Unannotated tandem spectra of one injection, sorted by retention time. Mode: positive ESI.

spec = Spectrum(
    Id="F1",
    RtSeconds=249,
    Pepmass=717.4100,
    MZ=np.array([208.103, 224.985, 228.848, 267.167, 298.150, 335.001, 415.837, 431.204, 439.070, 473.089, 500.685, 505.016, 550.102, 557.937, 573.319, 575.510, 577.312, 599.353, 614.273, 624.355, 645.373, 647.358, 659.427, 673.299, 697.330, 699.750, 715.385, 717.408]),
    ab=np.array([4, 3, 4, 3, 4, 4, 4, 3, 3, 3, 4, 5, 4, 3, 3, 3, 4, 4, 4, 3, 5, 4, 4, 5, 3, 3, 9, 100])
)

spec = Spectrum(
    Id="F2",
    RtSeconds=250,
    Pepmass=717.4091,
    MZ=np.array([192.121, 246.134, 263.125, 271.928, 360.211, 382.936, 383.257, 405.958, 433.086, 482.242, 502.051, 508.049, 523.167, 524.339, 530.927, 534.060, 546.310, 564.283, 617.502, 619.364, 629.388, 647.370, 649.380, 650.934, 659.360, 703.387, 715.387, 717.412]),
    ab=np.array([1, 1, 2, 3, 2, 2, 1, 2, 1, 2, 2, 1, 1, 2, 2, 1, 1, 1, 2, 2, 2, 3, 2, 1, 5, 2, 6, 100])
)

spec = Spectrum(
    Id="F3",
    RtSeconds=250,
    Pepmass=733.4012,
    MZ=np.array([199.108, 274.110, 276.989, 337.118, 339.211, 374.230, 452.136, 458.754, 475.193, 477.241, 485.103, 519.661, 520.221, 530.135, 534.118, 558.245, 572.307, 582.663, 589.058, 602.156, 614.064, 646.317, 651.325, 663.384, 687.394, 707.359, 731.390, 733.399]),
    ab=np.array([9, 8, 10, 6, 6, 8, 7, 6, 6, 6, 7, 6, 6, 8, 6, 6, 7, 7, 7, 7, 7, 7, 6, 6, 9, 8, 13, 100])
)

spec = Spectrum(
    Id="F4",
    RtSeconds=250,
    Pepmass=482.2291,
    MZ=np.array([180.104, 180.158, 185.060, 192.104, 198.964, 216.060, 230.044, 247.115, 260.077, 300.063, 312.195, 327.126, 333.113, 339.235, 340.220, 354.188, 362.702, 380.193, 381.180, 396.085, 404.206, 422.882, 423.193, 454.237, 467.158, 479.271, 479.584, 480.275]),
    ab=np.array([13, 23, 17, 15, 15, 16, 13, 13, 23, 14, 17, 14, 25, 14, 17, 13, 15, 14, 13, 16, 13, 13, 30, 49, 14, 100, 13, 40])
)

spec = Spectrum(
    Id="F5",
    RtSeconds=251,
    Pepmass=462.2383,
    MZ=np.array([188.142, 196.112, 198.125, 239.162, 244.099, 259.062, 261.103, 270.113, 287.161, 290.990, 313.078, 335.083, 339.172, 344.933, 353.060, 356.117, 361.240, 365.197, 380.195, 385.102, 390.218, 417.212, 432.262, 433.279, 436.301, 444.195, 447.166, 462.240]),
    ab=np.array([9, 15, 11, 16, 13, 13, 9, 9, 9, 10, 12, 9, 16, 9, 9, 16, 17, 11, 9, 16, 15, 11, 24, 9, 22, 9, 11, 100])
)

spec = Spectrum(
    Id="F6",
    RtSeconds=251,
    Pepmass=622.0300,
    MZ=np.array([229.075, 236.147, 277.044, 336.158, 350.154, 372.954, 375.019, 378.966, 383.017, 404.484, 407.016, 458.175, 472.224, 477.247, 528.122, 532.198, 533.257, 540.006, 555.352, 563.228, 563.263, 585.870, 590.192, 609.269, 619.273, 619.328, 620.275, 622.030]),
    ab=np.array([7, 6, 7, 6, 7, 7, 10, 7, 10, 9, 7, 7, 7, 7, 10, 7, 7, 10, 8, 7, 8, 8, 7, 7, 15, 7, 10, 100])
)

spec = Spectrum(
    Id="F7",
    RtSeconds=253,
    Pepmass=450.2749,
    MZ=np.array([176.138, 209.131, 214.926, 248.155, 249.136, 254.156, 261.014, 265.075, 283.151, 304.134, 323.180, 356.256, 362.177, 364.240, 371.080, 376.167, 401.211, 403.176, 405.177, 413.164, 415.240, 419.235, 420.086, 420.228, 422.282, 433.986, 447.234, 448.257]),
    ab=np.array([5, 5, 7, 6, 6, 6, 6, 6, 7, 7, 8, 5, 6, 5, 5, 6, 5, 9, 7, 5, 8, 34, 6, 12, 6, 5, 6, 100])
)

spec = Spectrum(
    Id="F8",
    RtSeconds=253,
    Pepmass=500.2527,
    MZ=np.array([184.071, 219.987, 233.084, 261.955, 276.133, 299.121, 339.189, 342.113, 345.210, 354.999, 364.946, 366.201, 379.163, 380.169, 382.006, 391.159, 393.246, 410.136, 419.138, 422.246, 426.840, 453.008, 463.236, 472.252, 473.490, 480.284, 498.216, 500.252]),
    ab=np.array([16, 11, 16, 11, 16, 11, 15, 15, 18, 13, 10, 10, 25, 18, 14, 18, 19, 14, 12, 12, 20, 12, 15, 93, 13, 11, 11, 100])
)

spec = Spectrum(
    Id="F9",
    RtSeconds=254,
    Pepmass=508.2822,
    MZ=np.array([185.128, 217.124, 225.091, 267.909, 286.987, 291.949, 293.026, 305.037, 310.982, 317.025, 342.360, 355.144, 355.903, 356.208, 371.178, 392.166, 404.226, 419.227, 420.262, 422.206, 432.219, 434.229, 448.821, 449.136, 451.486, 463.250, 505.243, 508.277]),
    ab=np.array([14, 11, 9, 12, 14, 9, 9, 16, 13, 10, 9, 10, 14, 9, 9, 13, 9, 11, 15, 18, 9, 9, 11, 11, 11, 10, 22, 100])
)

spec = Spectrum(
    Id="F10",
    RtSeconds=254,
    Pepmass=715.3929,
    MZ=np.array([195.130, 204.109, 240.926, 249.146, 274.071, 294.190, 302.088, 318.830, 339.922, 347.326, 398.837, 439.056, 477.270, 489.516, 501.235, 526.839, 534.214, 541.584, 580.926, 596.318, 621.884, 632.305, 674.228, 675.279, 696.298, 712.869, 713.348, 715.401]),
    ab=np.array([9, 8, 10, 8, 7, 10, 8, 8, 7, 7, 7, 7, 11, 9, 7, 9, 7, 13, 7, 9, 9, 8, 8, 7, 7, 7, 7, 100])
)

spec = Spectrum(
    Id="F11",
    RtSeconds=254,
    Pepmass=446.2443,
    MZ=np.array([198.081, 209.067, 225.096, 236.120, 238.038, 240.999, 244.101, 274.047, 278.207, 280.068, 285.941, 287.184, 322.060, 351.046, 359.251, 362.176, 366.075, 381.037, 381.236, 384.970, 385.235, 393.191, 394.102, 401.225, 402.227, 413.165, 417.215, 446.241]),
    ab=np.array([13, 16, 10, 13, 10, 11, 10, 11, 10, 11, 13, 14, 17, 11, 13, 11, 11, 12, 14, 10, 10, 10, 11, 15, 10, 11, 9, 100])
)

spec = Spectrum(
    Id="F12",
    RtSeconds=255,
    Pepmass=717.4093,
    MZ=np.array([217.082, 247.022, 257.095, 338.762, 417.218, 449.254, 465.254, 478.274, 481.204, 494.008, 510.881, 523.611, 537.305, 545.786, 555.234, 584.783, 596.329, 598.252, 600.728, 614.587, 626.764, 628.335, 641.275, 647.366, 659.370, 679.259, 715.396, 717.406]),
    ab=np.array([7, 6, 6, 5, 10, 6, 5, 14, 8, 7, 5, 5, 5, 5, 7, 7, 6, 6, 8, 7, 7, 5, 5, 5, 5, 7, 52, 100])
)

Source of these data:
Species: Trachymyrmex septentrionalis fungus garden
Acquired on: maXis
Material: fungus garden
Method: C18 reversed phase, ESI, maXis Q-TOF
Extract: dichloromethane/methanol
Project: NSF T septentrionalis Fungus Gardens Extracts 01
